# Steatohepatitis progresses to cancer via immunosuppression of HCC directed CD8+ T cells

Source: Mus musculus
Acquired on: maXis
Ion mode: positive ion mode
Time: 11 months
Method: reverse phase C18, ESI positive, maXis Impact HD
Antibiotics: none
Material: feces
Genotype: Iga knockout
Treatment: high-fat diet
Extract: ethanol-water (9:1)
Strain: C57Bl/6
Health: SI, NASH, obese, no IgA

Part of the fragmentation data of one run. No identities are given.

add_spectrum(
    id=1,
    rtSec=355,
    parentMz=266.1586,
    mz=np.array([255.1365, 251.1360, 251.1143, 247.2364, 246.1445, 243.1335, 242.1346, 233.1314, 225.1282, 224.1235, 207.0787, 183.0858, 97.9687, 95.0889]),
    ab=np.array([5, 15, 10, 6, 6, 6, 100, 52, 5, 8, 7, 5, 4, 5])
)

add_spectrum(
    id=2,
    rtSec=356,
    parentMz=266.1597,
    mz=np.array([257.0911, 251.1389, 243.1338, 242.1368, 242.0965, 234.1328, 233.1264, 225.1304, 224.1241, 217.0766, 215.1184, 208.1092, 177.0762, 145.1004]),
    ab=np.array([12, 11, 10, 77, 11, 12, 100, 23, 30, 10, 18, 10, 14, 10])
)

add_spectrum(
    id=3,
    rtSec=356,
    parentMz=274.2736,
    mz=np.array([274.2734, 271.1199, 256.2435, 255.2453, 254.2414, 243.1487, 241.0919, 230.2453, 203.0600, 183.0997, 181.0175, 163.0473, 149.0624, 123.1188]),
    ab=np.array([100, 5, 9, 14, 6, 12, 5, 5, 5, 6, 5, 6, 7, 5])
)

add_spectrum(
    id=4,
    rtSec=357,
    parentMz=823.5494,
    mz=np.array([823.5416, 586.2628, 467.2653, 451.2564, 450.2610, 449.2562, 432.2739, 432.2467, 431.2769, 413.2405, 395.2336, 357.2776, 244.1226, 135.1221]),
    ab=np.array([68, 7, 31, 13, 48, 96, 24, 18, 100, 23, 12, 23, 7, 8])
)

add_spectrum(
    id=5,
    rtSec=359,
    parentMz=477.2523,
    mz=np.array([468.2696, 467.2682, 466.2531, 451.2535, 450.2648, 449.2578, 449.2137, 432.2498, 431.2415, 414.2433, 413.2335, 396.2327, 337.1925, 82.9516]),
    ab=np.array([11, 14, 9, 13, 15, 100, 7, 14, 40, 10, 25, 6, 7, 11])
)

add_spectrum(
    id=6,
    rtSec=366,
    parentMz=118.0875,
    mz=np.array([118.0871, 106.0249, 85.9457]),
    ab=np.array([100, 12, 9])
)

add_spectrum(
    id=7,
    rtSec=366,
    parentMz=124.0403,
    mz=np.array([124.0404, 102.9687, 80.0507]),
    ab=np.array([100, 5, 4])
)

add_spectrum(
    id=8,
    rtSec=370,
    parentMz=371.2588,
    mz=np.array([371.2570, 356.2679, 355.2627, 353.2498, 239.1739, 212.0267, 210.8661, 209.8051, 199.1400, 197.1297, 185.1691, 161.0880, 145.1019, 109.1006]),
    ab=np.array([100, 22, 24, 38, 21, 18, 17, 20, 17, 26, 27, 29, 32, 26])
)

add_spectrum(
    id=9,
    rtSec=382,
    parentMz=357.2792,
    mz=np.array([357.2765, 355.2639, 337.1973, 314.1617, 309.2568, 229.2122, 189.1714, 161.1294, 151.1169, 145.1000, 136.0423, 130.0716, 107.0882, 99.9561]),
    ab=np.array([100, 44, 9, 9, 21, 10, 9, 15, 17, 20, 9, 10, 12, 9])
)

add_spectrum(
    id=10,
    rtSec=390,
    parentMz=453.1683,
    mz=np.array([453.1667, 427.2003, 413.2611, 413.2258, 404.1607, 370.2486, 355.2551, 341.2365, 339.2203, 305.0648, 303.0624, 251.0545, 195.1142, 192.0701]),
    ab=np.array([100, 7, 21, 7, 6, 7, 8, 10, 9, 6, 6, 7, 8, 7])
)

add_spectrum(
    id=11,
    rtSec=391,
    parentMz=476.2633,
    mz=np.array([455.2718, 438.0210, 436.2512, 434.6891, 434.1982, 422.7224, 416.2289, 415.2099, 367.1471, 278.0560, 233.0766, 227.0796, 135.0814, 119.0869]),
    ab=np.array([8, 8, 10, 13, 25, 8, 10, 57, 7, 9, 13, 8, 47, 100])
)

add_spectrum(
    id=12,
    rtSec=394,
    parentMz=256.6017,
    mz=np.array([254.1001, 245.1354, 245.0864, 233.1290, 233.1014, 227.1225, 224.1272, 211.0655, 200.0443, 176.0832, 169.0502, 162.8912, 159.1152, 135.0806]),
    ab=np.array([15, 37, 26, 100, 21, 11, 41, 12, 13, 11, 11, 11, 11, 28])
)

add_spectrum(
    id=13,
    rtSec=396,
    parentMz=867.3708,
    mz=np.array([455.1662, 454.1695, 453.1671]),
    ab=np.array([11, 27, 100])
)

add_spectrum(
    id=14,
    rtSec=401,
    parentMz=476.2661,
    mz=np.array([476.2621, 467.2650, 450.2585, 449.2595, 432.2513, 431.2463, 429.2281, 415.2923, 415.2148, 413.2368, 335.2634, 135.0819, 119.0882, 82.9476]),
    ab=np.array([13, 16, 15, 100, 12, 30, 7, 8, 31, 19, 19, 12, 12, 7])
)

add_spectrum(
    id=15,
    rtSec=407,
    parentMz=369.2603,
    mz=np.array([369.2598, 367.7189, 358.6985, 344.1690, 341.2523, 339.2283, 297.1566, 274.0712, 268.2755, 267.9023, 235.1171, 185.1609, 129.1004, 85.0297]),
    ab=np.array([100, 4, 3, 5, 4, 5, 3, 3, 3, 3, 5, 4, 3, 14])
)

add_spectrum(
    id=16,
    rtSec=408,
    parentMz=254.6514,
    mz=np.array([237.1457, 236.8663, 234.1362, 225.1304, 223.0665, 216.1311, 207.1234, 188.0920, 180.0856, 159.0321, 157.0672, 119.0888, 109.1020, 83.0881]),
    ab=np.array([13, 9, 100, 41, 9, 14, 8, 11, 9, 15, 10, 14, 16, 17])
)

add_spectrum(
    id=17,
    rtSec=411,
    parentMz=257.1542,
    mz=np.array([246.1487, 243.1422, 237.1398, 234.1388, 225.1328, 216.1275, 191.0993, 184.0960, 170.0799, 149.1334, 127.0422, 121.1033, 95.0889, 83.0874]),
    ab=np.array([36, 17, 18, 100, 84, 32, 18, 23, 23, 17, 18, 17, 18, 23])
)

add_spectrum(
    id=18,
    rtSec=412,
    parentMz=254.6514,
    mz=np.array([246.1452, 234.1374, 233.1327, 225.1350, 216.1295, 207.1201, 185.0520, 178.0928, 177.0875, 175.0930, 164.0759, 135.1161, 134.1049, 109.1066]),
    ab=np.array([19, 100, 19, 72, 23, 23, 17, 12, 15, 14, 12, 16, 14, 12])
)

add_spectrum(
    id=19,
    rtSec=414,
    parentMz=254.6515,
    mz=np.array([250.1094, 243.9685, 237.1455, 234.1381, 234.1011, 225.1348, 177.0846, 171.0852, 164.0776, 142.0860, 141.0576, 139.0567, 93.0744, 83.0867]),
    ab=np.array([16, 17, 14, 100, 21, 85, 14, 22, 16, 14, 15, 14, 14, 22])
)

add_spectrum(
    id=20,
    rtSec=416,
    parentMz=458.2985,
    mz=np.array([458.2978, 449.8083, 449.2559, 433.2947, 432.1667, 431.2458, 416.2965, 415.2805, 413.2508, 412.2707, 411.2676, 403.2649, 357.2777, 325.1607]),
    ab=np.array([33, 17, 51, 24, 13, 22, 28, 100, 20, 39, 15, 13, 62, 13])
)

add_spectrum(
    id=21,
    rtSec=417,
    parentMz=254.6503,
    mz=np.array([246.1464, 234.1374, 233.1968, 225.1362, 222.0918, 211.7701, 189.1006, 188.1069, 183.0479, 175.0894, 170.0758, 164.0832, 157.0699, 121.1092]),
    ab=np.array([40, 100, 24, 76, 24, 31, 24, 29, 34, 27, 26, 25, 34, 44])
)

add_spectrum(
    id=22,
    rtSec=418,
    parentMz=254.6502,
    mz=np.array([253.0904, 246.1553, 243.1418, 239.0452, 234.1343, 227.1236, 226.1804, 216.1229, 214.0221, 207.1230, 178.0939, 163.1517, 107.0869, 93.0762]),
    ab=np.array([26, 32, 21, 31, 100, 21, 28, 33, 28, 26, 35, 22, 26, 21])
)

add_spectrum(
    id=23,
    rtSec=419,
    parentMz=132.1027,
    mz=np.array([132.1028, 86.0982]),
    ab=np.array([73, 100])
)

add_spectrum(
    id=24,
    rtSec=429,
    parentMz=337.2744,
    mz=np.array([337.2722, 335.1739, 309.1346, 298.1703, 262.8998, 255.0946, 211.9725, 177.1595, 165.1268, 133.0906, 119.0838, 95.0647, 85.1050, 83.0887]),
    ab=np.array([100, 6, 10, 7, 7, 9, 7, 6, 7, 6, 10, 9, 6, 8])
)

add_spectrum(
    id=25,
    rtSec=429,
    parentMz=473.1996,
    mz=np.array([473.1953, 352.1801, 338.2756, 337.2726, 263.2389, 154.9407, 135.1178, 133.1027, 123.1143, 111.0835]),
    ab=np.array([13, 4, 4, 100, 11, 9, 6, 5, 5, 4])
)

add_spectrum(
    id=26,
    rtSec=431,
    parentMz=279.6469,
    mz=np.array([240.0991, 199.9768, 184.0728, 181.0299, 180.9571, 162.9480, 158.0385, 154.9422, 136.9358, 124.9996, 118.9208, 112.9911, 104.1080, 86.1002]),
    ab=np.array([100, 8, 77, 10, 13, 8, 8, 15, 18, 16, 9, 10, 9, 21])
)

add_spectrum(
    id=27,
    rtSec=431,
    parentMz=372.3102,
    mz=np.array([372.3073, 358.2580, 337.2037, 327.2616, 326.1717, 313.2406, 300.1465, 280.1537, 271.1454, 196.9298, 123.1167, 123.0968, 86.0345, 85.0306]),
    ab=np.array([100, 5, 7, 4, 5, 7, 7, 9, 5, 5, 5, 4, 4, 37])
)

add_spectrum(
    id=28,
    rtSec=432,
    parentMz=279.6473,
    mz=np.array([258.0421, 241.1049, 240.0987, 198.9684, 184.0739, 181.0251, 180.9565, 172.9508, 154.9397, 136.9338, 130.0270, 125.0005, 104.1086, 86.0975]),
    ab=np.array([9, 10, 100, 8, 53, 12, 13, 13, 7, 10, 7, 29, 28, 10])
)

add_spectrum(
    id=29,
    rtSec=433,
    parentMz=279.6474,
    mz=np.array([271.1515, 241.0981, 240.1002, 210.9725, 198.9684, 184.0737, 181.0224, 180.9645, 172.9534, 167.0439, 162.9481, 125.0019, 104.1090, 86.1016]),
    ab=np.array([18, 16, 100, 10, 15, 39, 10, 11, 12, 13, 9, 12, 30, 14])
)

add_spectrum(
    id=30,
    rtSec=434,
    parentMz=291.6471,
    mz=np.array([283.1386, 254.9971, 240.0972, 216.9863, 193.0505, 184.0732, 172.9528, 154.9380, 143.0338, 139.0352, 124.9980, 105.1112, 104.1064, 86.0956]),
    ab=np.array([18, 11, 100, 11, 10, 75, 13, 11, 10, 10, 20, 11, 16, 35])
)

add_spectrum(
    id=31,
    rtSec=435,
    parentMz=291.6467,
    mz=np.array([241.0814, 240.0969, 240.0567, 190.9650, 184.0735, 180.9589, 167.0503, 162.9442, 161.0434, 154.9386, 125.0012, 104.1094, 91.0538, 86.0979]),
    ab=np.array([23, 81, 20, 32, 100, 22, 24, 19, 18, 26, 20, 54, 25, 37])
)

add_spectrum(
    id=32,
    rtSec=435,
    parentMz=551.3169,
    mz=np.array([551.3147, 549.3564, 548.3478, 548.2827, 526.3331, 517.0984, 507.2546, 497.2097, 473.2020, 361.2958, 337.1992, 186.0777, 184.0728, 164.0036]),
    ab=np.array([100, 9, 9, 21, 9, 9, 9, 12, 9, 8, 9, 23, 21, 10])
)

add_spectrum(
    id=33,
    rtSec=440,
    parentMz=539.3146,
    mz=np.array([539.3167, 484.2502, 483.2480, 337.2743, 184.0738, 146.9817, 125.0001, 104.1088, 86.0986]),
    ab=np.array([48, 17, 86, 16, 100, 11, 9, 54, 8])
)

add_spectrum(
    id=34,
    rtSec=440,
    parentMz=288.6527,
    mz=np.array([283.1471, 256.0008, 252.9477, 240.1007, 228.9765, 224.0752, 184.0735, 180.9618, 143.0120, 140.1643, 119.0833, 104.1098, 95.0843, 81.0715]),
    ab=np.array([25, 92, 24, 37, 29, 27, 100, 27, 27, 24, 25, 50, 36, 28])
)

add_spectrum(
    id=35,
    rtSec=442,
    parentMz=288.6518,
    mz=np.array([258.0393, 256.0046, 240.1022, 216.9764, 184.0733, 167.0299, 163.1136, 162.9480, 137.0314, 136.9289, 118.9175, 112.9904, 104.1103, 86.0995]),
    ab=np.array([36, 44, 55, 38, 100, 24, 24, 26, 29, 32, 32, 36, 43, 39])
)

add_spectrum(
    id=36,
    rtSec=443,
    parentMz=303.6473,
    mz=np.array([302.1311, 285.2926, 284.2964, 279.8332, 278.0493, 259.1584, 240.1012, 216.9766, 212.2427, 197.0278, 184.0721, 181.0248, 167.0400, 113.0594]),
    ab=np.array([30, 28, 100, 38, 26, 33, 68, 30, 50, 28, 47, 40, 26, 42])
)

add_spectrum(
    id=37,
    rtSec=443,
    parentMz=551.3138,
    mz=np.array([551.3140, 549.2770, 548.2849, 544.3352, 526.3308, 505.2197, 502.2379, 497.2052, 363.2913, 343.1943, 319.2487, 184.0725, 104.1085, 86.0983]),
    ab=np.array([100, 7, 7, 5, 5, 6, 4, 8, 9, 5, 5, 8, 37, 6])
)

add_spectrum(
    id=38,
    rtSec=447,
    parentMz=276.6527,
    mz=np.array([256.1353, 240.0962, 216.9791, 216.0901, 208.0109, 184.0711, 183.1771, 174.9859, 155.1769, 129.1014, 112.9870, 109.1059, 104.1033]),
    ab=np.array([100, 45, 43, 45, 45, 47, 68, 38, 66, 70, 66, 79, 30])
)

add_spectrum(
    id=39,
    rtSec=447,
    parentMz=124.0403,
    mz=np.array([124.0407, 122.0383]),
    ab=np.array([100, 5])
)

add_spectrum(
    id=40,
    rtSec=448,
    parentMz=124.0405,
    mz=np.array([124.0403, 109.0293, 85.0424]),
    ab=np.array([100, 6, 5])
)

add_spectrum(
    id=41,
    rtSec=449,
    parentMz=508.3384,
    mz=np.array([508.3381, 505.3135, 505.2722, 496.3443, 365.2918, 364.2927, 363.2967, 337.2740, 337.2471, 184.0716, 133.1016, 123.1199, 104.1095, 86.0982]),
    ab=np.array([100, 9, 8, 6, 9, 44, 7, 14, 7, 39, 6, 6, 27, 7])
)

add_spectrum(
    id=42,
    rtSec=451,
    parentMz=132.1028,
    mz=np.array([132.1019, 122.0118, 121.9706, 120.0107, 97.9930, 88.0079, 87.1003, 86.0977, 86.0735]),
    ab=np.array([100, 5, 4, 5, 4, 4, 3, 79, 4])
)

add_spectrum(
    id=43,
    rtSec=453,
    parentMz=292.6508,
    mz=np.array([273.0051, 242.0514, 240.0997, 231.0898, 216.9767, 210.9668, 198.9187, 184.0738, 172.9546, 167.0401, 154.9393, 131.0052, 95.0863, 86.0978]),
    ab=np.array([25, 34, 100, 25, 25, 59, 27, 60, 73, 30, 66, 40, 30, 30])
)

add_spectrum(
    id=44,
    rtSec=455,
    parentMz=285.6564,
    mz=np.array([277.1533, 276.8495, 267.8690, 240.0933, 216.9825, 210.9675, 198.9683, 184.0717, 162.9456, 158.0432, 151.1605, 131.0010, 118.9238, 104.1081]),
    ab=np.array([53, 27, 19, 17, 19, 18, 20, 100, 18, 36, 19, 20, 26, 19])
)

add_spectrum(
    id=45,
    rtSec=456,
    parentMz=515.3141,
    mz=np.array([515.3148, 485.7794, 478.3293, 460.2516, 459.2485, 313.2736, 184.0738, 146.9824, 104.1082, 86.0985]),
    ab=np.array([90, 4, 9, 24, 100, 18, 6, 11, 55, 7])
)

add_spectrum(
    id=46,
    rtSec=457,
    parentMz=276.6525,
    mz=np.array([255.9999, 253.1090, 244.0398, 229.9924, 228.9717, 216.9924, 197.9384, 184.0745, 167.0442, 158.0396, 137.1390, 125.0022, 112.9926, 104.1068]),
    ab=np.array([25, 29, 42, 26, 22, 34, 23, 100, 25, 35, 33, 33, 82, 56])
)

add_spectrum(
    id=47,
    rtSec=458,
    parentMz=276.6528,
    mz=np.array([232.9450, 214.9380, 208.9752, 186.0529, 184.0770, 172.9550, 170.9294, 167.0459, 148.0435, 141.0029, 131.0012, 113.9636, 112.9945, 95.0886]),
    ab=np.array([20, 26, 25, 30, 100, 23, 26, 19, 25, 18, 25, 18, 46, 19])
)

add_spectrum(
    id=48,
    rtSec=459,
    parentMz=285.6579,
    mz=np.array([277.1537, 276.8417, 268.1455, 254.9916, 228.9780, 216.9793, 192.9693, 184.0748, 172.9547, 169.0593, 167.0432, 154.9413, 112.9902, 104.1091]),
    ab=np.array([100, 13, 27, 14, 25, 17, 14, 50, 19, 17, 17, 13, 30, 31])
)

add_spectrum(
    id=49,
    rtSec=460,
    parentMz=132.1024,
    mz=np.array([132.1041, 97.0178, 86.0978]),
    ab=np.array([100, 4, 73])
)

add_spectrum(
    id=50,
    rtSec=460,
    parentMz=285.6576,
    mz=np.array([277.1533, 268.1470, 265.0058, 247.1183, 244.0255, 238.1101, 216.9394, 184.0709, 167.0442, 163.0188, 154.9454, 112.9950, 104.1096, 95.0878]),
    ab=np.array([100, 28, 15, 15, 12, 12, 11, 52, 42, 14, 13, 21, 52, 11])
)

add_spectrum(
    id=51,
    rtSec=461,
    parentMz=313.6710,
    mz=np.array([313.6702, 286.1613, 277.1542, 273.9343, 268.1494, 255.0149, 251.1623, 249.0320, 243.9677, 240.1095, 229.9842, 184.0730, 167.0468, 158.1840]),
    ab=np.array([100, 25, 51, 18, 14, 15, 13, 14, 12, 17, 14, 55, 13, 12])
)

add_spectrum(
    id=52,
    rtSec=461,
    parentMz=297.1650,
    mz=np.array([295.1669, 274.0082, 270.9669, 265.1198, 258.0437, 256.0028, 254.9934, 240.1401, 237.9856, 228.9801, 211.9465, 199.9686, 195.0435, 150.9731]),
    ab=np.array([38, 92, 36, 33, 70, 100, 38, 41, 40, 38, 32, 33, 32, 32])
)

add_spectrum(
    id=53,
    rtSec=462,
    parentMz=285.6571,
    mz=np.array([281.0652, 277.1616, 276.7978, 268.3044, 268.1639, 240.0965, 228.9754, 184.0735, 167.0469, 158.0371, 154.9461, 125.0008, 112.9940, 104.1096]),
    ab=np.array([26, 67, 27, 36, 26, 34, 32, 100, 40, 50, 27, 32, 75, 58])
)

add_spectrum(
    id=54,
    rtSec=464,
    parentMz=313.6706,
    mz=np.array([313.6703, 289.1997, 284.1486, 277.1539, 277.1083, 268.1449, 262.0855, 256.1121, 255.8419, 255.2301, 240.1006, 228.9819, 184.0755, 167.0247]),
    ab=np.array([100, 8, 12, 32, 9, 11, 10, 8, 8, 11, 13, 9, 26, 10])
)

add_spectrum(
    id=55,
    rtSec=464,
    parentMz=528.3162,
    mz=np.array([528.3200, 525.8144, 525.3694, 510.2966, 496.3310, 478.3271, 475.2122, 387.2881, 340.2970, 339.2911, 186.0740, 184.0731, 104.1071, 86.1005]),
    ab=np.array([100, 8, 7, 12, 10, 7, 8, 18, 10, 7, 8, 17, 19, 10])
)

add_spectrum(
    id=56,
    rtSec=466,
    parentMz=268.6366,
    mz=np.array([240.1021, 216.9765, 212.1472, 198.9700, 185.0845, 184.0714, 180.9579, 177.1185, 177.0080, 139.0328, 136.9306, 121.1037, 112.9916, 104.1113]),
    ab=np.array([59, 71, 75, 100, 54, 71, 70, 57, 57, 52, 70, 50, 68, 55])
)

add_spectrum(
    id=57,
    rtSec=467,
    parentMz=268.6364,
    mz=np.array([246.9881, 233.0483, 225.2153, 212.1455, 210.9664, 190.9557, 184.0716, 172.9500, 149.0090, 112.9964, 104.1092, 95.0861, 86.1008, 81.0733]),
    ab=np.array([20, 23, 18, 21, 100, 20, 69, 17, 20, 22, 67, 24, 25, 18])
)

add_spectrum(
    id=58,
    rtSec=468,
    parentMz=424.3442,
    mz=np.array([424.3411, 311.2364, 281.1604, 280.1485, 246.2281, 203.1335, 184.0737, 179.1776, 179.0909, 144.1032, 135.1759, 85.0300, 84.0486, 83.0893]),
    ab=np.array([100, 3, 3, 3, 3, 3, 3, 3, 3, 7, 3, 24, 3, 5])
)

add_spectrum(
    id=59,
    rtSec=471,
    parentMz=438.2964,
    mz=np.array([438.2960, 429.2882, 420.2881, 397.2612, 395.2587, 383.9843, 285.3036, 284.2931, 267.2888, 266.2843, 198.0513, 184.0707, 140.0693, 125.1345]),
    ab=np.array([100, 5, 5, 5, 9, 5, 9, 22, 13, 73, 7, 5, 5, 5])
)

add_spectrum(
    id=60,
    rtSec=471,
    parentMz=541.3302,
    mz=np.array([541.3297, 504.3376, 486.2681, 485.2649, 475.2118, 340.2925, 339.2891, 184.0725, 146.9813, 104.1079, 86.0981]),
    ab=np.array([54, 5, 19, 100, 6, 4, 17, 6, 10, 48, 14])
)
